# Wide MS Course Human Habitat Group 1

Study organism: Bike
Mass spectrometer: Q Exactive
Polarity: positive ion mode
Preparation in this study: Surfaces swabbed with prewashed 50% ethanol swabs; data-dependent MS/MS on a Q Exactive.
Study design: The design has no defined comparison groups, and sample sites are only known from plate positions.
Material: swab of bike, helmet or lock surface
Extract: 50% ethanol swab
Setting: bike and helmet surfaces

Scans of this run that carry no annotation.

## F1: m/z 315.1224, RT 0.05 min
105.035 18
149.060 100
150.063 14

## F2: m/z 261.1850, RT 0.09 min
86.012 4
100.899 4
116.054 5
132.878 4
149.023 38
205.124 7
261.185 100

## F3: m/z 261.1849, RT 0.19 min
115.846 6
116.054 5
133.874 5
149.025 37
205.123 7
250.736 6
261.184 100

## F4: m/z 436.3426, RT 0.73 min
127.058 2
149.023 100
150.028 10
167.036 15
168.039 3
198.139 3
285.878 2
401.926 2
433.052 3

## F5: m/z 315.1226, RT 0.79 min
105.035 18
149.062 100
150.065 10
216.127 4

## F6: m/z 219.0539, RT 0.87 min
84.960 25
87.045 4
88.914 3
90.977 40
95.087 3
97.066 3
103.008 18
105.035 4
121.019 12
133.067 3
147.033 54
149.986 3
159.082 4
161.013 4
161.098 4
165.043 43
172.955 15
174.986 4
190.965 5
191.062 100
192.065 5
195.946 19
196.943 15
209.073 28
219.057 37

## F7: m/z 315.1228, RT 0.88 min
105.035 15
149.060 100
150.063 14
159.067 4
176.094 3
216.123 16

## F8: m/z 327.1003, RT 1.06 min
84.961 5
96.082 6
170.026 13
186.021 10
188.037 14
204.035 6
204.936 4
214.016 21
214.920 5
216.054 12
232.027 35
232.928 28
233.032 2
234.068 3
250.939 20
281.098 8
283.098 3
299.105 100
300.109 17
301.112 6
311.132 5
316.112 5
317.114 2

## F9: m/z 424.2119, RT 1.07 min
84.961 6
188.062 3
198.047 17
216.054 100
217.058 9
234.065 24
235.072 2
311.095 3
311.127 45
312.131 8
329.138 5

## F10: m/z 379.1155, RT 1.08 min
136.073 100
137.078 8
190.058 11
208.069 11
266.036 10
283.136 3
284.044 4
285.132 3
303.142 3

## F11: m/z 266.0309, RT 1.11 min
91.925 2
95.087 2
96.082 7
99.045 6
121.103 2
123.081 2
136.073 100
137.078 8
188.061 2
209.118 5
216.894 7
220.908 2
231.140 4
234.904 3
244.890 10
245.036 2
249.151 2

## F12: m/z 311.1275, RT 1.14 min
84.961 12
188.060 7
198.044 13
206.074 2
216.026 3
216.054 100
217.061 10
234.065 24
235.072 2

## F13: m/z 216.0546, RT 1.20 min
84.961 23
90.023 3
95.087 3
97.103 5
107.087 4
109.103 3
134.998 3
155.071 4
157.028 12
176.935 5
186.221 2
188.062 12
192.951 12
193.951 12
194.079 4
194.943 100
198.045 4
211.962 3
212.956 8
216.055 44

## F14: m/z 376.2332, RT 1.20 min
81.071 8
89.902 6
102.092 90
111.086 5
180.017 6
186.079 6
239.197 7
258.138 26
261.749 6
276.147 20
326.895 7
370.782 6
376.233 100

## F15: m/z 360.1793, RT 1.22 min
81.071 4
84.082 3
102.093 100
105.035 4
123.119 22
127.894 4
163.077 20
218.786 4
232.931 4
257.989 4

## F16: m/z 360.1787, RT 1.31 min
76.008 2
84.082 3
100.077 3
102.092 100
103.096 3
123.118 20
123.161 3
149.061 5
163.078 11
252.849 3

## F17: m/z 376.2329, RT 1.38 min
102.093 100
103.097 3
104.936 3
115.996 3
123.118 11
376.232 54

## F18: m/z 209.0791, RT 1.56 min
83.050 3
84.961 9
86.061 4
93.071 4
95.051 9
95.087 4
99.046 10
105.035 35
105.071 3
107.087 6
109.066 7
116.004 3
121.066 8
123.082 8
133.103 8
135.082 4
135.118 4
145.030 4
149.062 100
149.098 7
150.066 7
151.040 3
151.078 4
151.114 9
153.093 4
162.993 3
168.078 3
177.058 13
185.929 3
186.968 4
190.936 3
191.073 10
192.105 10
200.922 17
203.942 14
209.082 59

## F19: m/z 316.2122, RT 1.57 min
81.071 9
82.953 5
85.066 8
99.045 8
102.093 5
105.035 10
123.118 29
149.060 72
150.065 52
159.068 30
176.094 30
216.123 100
217.129 20
294.873 6

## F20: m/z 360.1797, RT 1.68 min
81.071 5
100.077 100
102.092 9
119.023 5
123.118 9
149.061 9
163.076 15
182.156 8
182.887 5
284.878 6
356.870 6

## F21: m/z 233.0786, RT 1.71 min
84.961 40
84.981 5
88.023 14
98.059 4
99.989 44
106.940 4
118.000 35
136.011 4
158.930 6
176.941 21
188.971 17
189.046 9
204.936 20
206.982 21
207.056 5
210.954 23
222.947 5
229.997 5
233.082 100

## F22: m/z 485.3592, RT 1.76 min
77.036 4
77.914 3
102.092 100
103.096 4
123.119 4
184.172 17
209.865 4
302.200 15
485.358 82

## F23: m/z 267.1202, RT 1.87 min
84.961 7
89.061 14
93.071 9
95.087 13
97.066 9
99.045 16
101.061 9
111.081 8
113.061 10
113.892 6
123.043 11
131.087 7
136.064 8
149.098 8
152.892 7
179.107 31
192.912 8
209.078 100
209.119 16
210.084 7
216.894 8
220.907 8
237.778 9
244.891 32
249.112 15
249.150 13

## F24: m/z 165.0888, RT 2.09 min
84.960 100
102.971 19
105.035 2
107.061 3
107.087 2
118.963 3
120.981 10
123.082 2
124.089 4
125.986 3
140.984 2
141.981 11
142.968 5
142.980 2
143.997 7
165.089 12

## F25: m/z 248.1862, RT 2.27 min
84.961 7
85.066 7
95.051 5
123.081 4
124.087 100
125.092 19
126.052 4
191.071 72
223.065 4
224.928 4
226.924 5
226.958 18

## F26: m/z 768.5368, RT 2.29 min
80.012 3
84.082 17
102.092 100
103.096 3
110.996 3
123.118 7
128.108 4
172.975 3
174.085 3
184.169 25
202.110 7
224.020 4
240.913 3
302.200 6
311.932 4
385.276 18
386.279 4
463.278 4
467.355 7
553.869 4
768.536 65

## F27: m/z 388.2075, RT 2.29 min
84.082 6
99.045 7
102.093 12
123.118 7
128.880 6
130.124 12
155.071 6
163.077 7
231.089 13
248.116 22
288.144 100
313.828 6
332.979 7

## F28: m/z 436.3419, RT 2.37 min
141.163 6
149.023 100
150.028 5
167.036 13
178.838 6
184.172 9
239.090 55

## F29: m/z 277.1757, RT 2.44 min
149.025 100
213.924 17
221.118 14
254.912 9
259.079 10

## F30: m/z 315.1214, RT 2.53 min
102.092 3
105.035 18
133.065 12
134.070 3
149.060 100
150.063 11
